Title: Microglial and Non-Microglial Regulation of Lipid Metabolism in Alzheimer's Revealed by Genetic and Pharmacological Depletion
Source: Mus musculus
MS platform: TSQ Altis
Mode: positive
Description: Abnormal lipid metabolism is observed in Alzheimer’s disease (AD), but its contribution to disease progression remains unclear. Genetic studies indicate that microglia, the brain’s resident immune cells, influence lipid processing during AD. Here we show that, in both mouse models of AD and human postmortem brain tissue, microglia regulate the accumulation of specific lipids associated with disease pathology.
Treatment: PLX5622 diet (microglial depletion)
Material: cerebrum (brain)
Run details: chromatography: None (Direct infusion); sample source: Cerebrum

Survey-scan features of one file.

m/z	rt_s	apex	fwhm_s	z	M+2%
961.9	337	2.8e5	37	-	-
719.2	337	2.8e5	29	-	-
940.2	337	2.5e5	49	-	-
972.6	337	3.3e5	11	-	-
916.5	337	3.2e5	17	-	-
932.3	337	3.0e5	289	-	-
956.5	337	3.0e5	30	-	-
942.3	337	2.9e5	15	-	-
904.0	337	2.9e5	17	-	-
970.8	337	2.7e5	6	-	-
602.5	337	2.4e5	16	-	-
644.2	337	2.2e5	29	-	-
611.8	337	2.2e5	282	-	-
671.3	337	2.2e5	32	-	-
644.8	337	1.8e5	14	-	-
939.2	337	1.7e5	4	-	-
909.7	338	3.0e5	27	-	-
715.9	338	2.8e5	9	-	-
623.9	338	2.8e5	7	-	-
613.3	338	2.7e5	28	-	-
943.9	338	2.7e5	7	-	-
634.5	338	2.5e5	34	-	-
966.2	338	2.2e5	11	-	-
957.1	339	3.3e5	12	-	-
878.3	339	3.2e5	24	-	-
977.8	339	2.6e5	17	-	-
619.4	339	2.6e5	34	-	-
892.1	339	2.5e5	10	-	-
649.5	339	2.4e5	28	-	-
954.2	339	2.3e5	11	-	-
621.7	339	2.2e5	9	-	-
666.7	339	1.8e5	11	-	-
928.1	340	3.1e5	22	-	-
936.7	340	2.8e5	5	-	-
919.6	340	2.7e5	26	-	-
948.0	340	2.6e5	18	-	-
918.9	340	2.5e5	10	-	-
933.9	341	2.9e5	20	-	-
915.2	341	2.7e5	8	-	-
662.5	341	2.6e5	71	-	-
896.0	341	2.6e5	9	-	-
923.8	341	2.5e5	9	-	-
961.6	341	2.5e5	7	-	-
627.3	341	2.5e5	17	-	-
893.5	341	3.3e5	74	-	-
968.9	341	2.9e5	37	-	-
964.5	341	2.7e5	29	-	-
975.1	341	2.5e5	4	-	-
901.1	341	2.4e5	7	-	-
606.1	341	1.7e5	3	-	-
667.1	342	2.9e5	10	-	-
950.4	342	2.8e5	10	-	-
924.8	342	2.7e5	8	-	-
607.0	342	2.0e5	23	-	-
608.7	342	1.8e5	18	-	-
877.1	343	3.0e5	10	-	-
987.9	343	2.9e5	5	-	-
996.7	343	2.7e5	34	-	-
922.9	343	2.5e5	20	-	-
991.1	343	2.4e5	25	-	-
937.6	344	2.8e5	40	-	-
624.3	344	2.6e5	8	-	-
959.2	344	2.5e5	11	-	-
942.0	345	2.4e5	14	-	-
879.2	345	2.3e5	7	-	-
920.9	345	2.4e5	10	-	-
982.5	346	3.3e5	28	1	-
601.9	346	3.2e5	20	-	-
951.5	346	3.0e5	30	-	-
978.9	346	2.8e5	41	-	-
637.5	346	2.8e5	6	-	-
967.5	346	2.4e5	23	-	-
665.9	346	2.2e5	24	-	-
926.2	346	2.2e5	6	-	-
618.2	346	2.2e5	8	-	-
691.8	346	2.0e5	11	-	-
973.2	347	3.3e5	11	-	-
997.7	347	3.0e5	42	-	-
977.6	347	2.7e5	33	-	-
905.2	347	2.4e5	21	-	-
643.6	347	2.4e5	21	-	-
702.9	347	1.8e5	4	-	-
995.0	348	2.4e5	9	-	-
656.5	348	2.4e5	17	-	-
713.1	348	2.3e5	11	-	-
880.2	348	2.2e5	9	-	-
608.4	348	1.9e5	55	-	-
859.1	348	1.8e5	10	-	-
937.1	348	1.7e5	3	-	-
610.5	348	1.5e5	8	-	-
627.4	349	3.1e5	60	-	-
929.3	349	3.0e5	23	-	-
923.4	349	3.0e5	43	-	-
945.7	349	3.0e5	21	-	-
953.4	349	2.8e5	30	-	-
908.2	349	2.7e5	7	-	-
877.9	349	2.7e5	6	-	-
980.3	349	2.6e5	33	-	-
984.2	349	2.6e5	14	-	-
893.0	349	2.6e5	11	-	-
